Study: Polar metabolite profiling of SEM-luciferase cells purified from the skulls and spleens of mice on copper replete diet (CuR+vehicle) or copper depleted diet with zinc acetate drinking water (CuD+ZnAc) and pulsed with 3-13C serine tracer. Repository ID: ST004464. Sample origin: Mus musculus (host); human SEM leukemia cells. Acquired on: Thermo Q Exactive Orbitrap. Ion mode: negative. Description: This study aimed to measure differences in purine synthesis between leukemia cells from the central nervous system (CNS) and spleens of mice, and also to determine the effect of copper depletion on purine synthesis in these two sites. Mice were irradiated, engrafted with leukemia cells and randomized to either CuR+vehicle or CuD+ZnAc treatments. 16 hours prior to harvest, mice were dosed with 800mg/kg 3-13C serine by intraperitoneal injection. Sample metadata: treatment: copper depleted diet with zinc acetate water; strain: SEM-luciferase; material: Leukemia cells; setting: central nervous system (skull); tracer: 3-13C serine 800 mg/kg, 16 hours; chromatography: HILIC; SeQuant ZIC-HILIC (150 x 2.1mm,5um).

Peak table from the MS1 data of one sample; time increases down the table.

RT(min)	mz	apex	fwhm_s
8.45	88.012	2.1e6	19
8.47	161.046	4.1e6	11
8.51	324.095	2.7e6	11
8.51	501.217	2.5e6	15
8.51	195.052	2.4e6	13
8.51	457.092	1.2e6	9
8.53	389.014	3.3e6	18
8.53	131.047	2.3e6	18
8.53	175.062	2.1e6	13
8.53	529.088	1.2e6	15
8.57	344.007	2.9e6	19
8.57	323.063	2.7e6	29
8.59	175.046	3.5e6	9
8.59	175.052	2.2e6	9
8.61	182.010	3.7e6	24
8.61	406.010	3.4e6	11
8.61	665.120	3.2e6	6
8.61	710.160	2.3e6	6
8.61	278.061	1.4e6	17
8.62	489.086	4.0e6	10
8.62	681.100	2.3e6	8
8.62	461.076	1.4e6	31
8.62	259.985	1.2e6	77
8.62	73.030	9.3e5	11
8.62	123.902	8.3e5	22
8.64	690.175	2.9e6	13
8.64	505.064	2.0e6	10
8.64	229.977	1.9e6	9
8.64	146.056	1.4e6	15
8.64	511.068	9.9e5	9
8.66	573.033	3.0e6	10
8.68	309.020	3.9e6	13
8.68	893.227	3.5e6	9
8.68	305.053	3.4e6	19
8.68	848.189	2.0e6	7
8.68	652.118	1.6e6	7
8.68	210.983	1.4e6	5
8.70	672.155	3.7e6	9
8.70	397.000	3.5e6	13
8.70	185.970	2.0e6	24
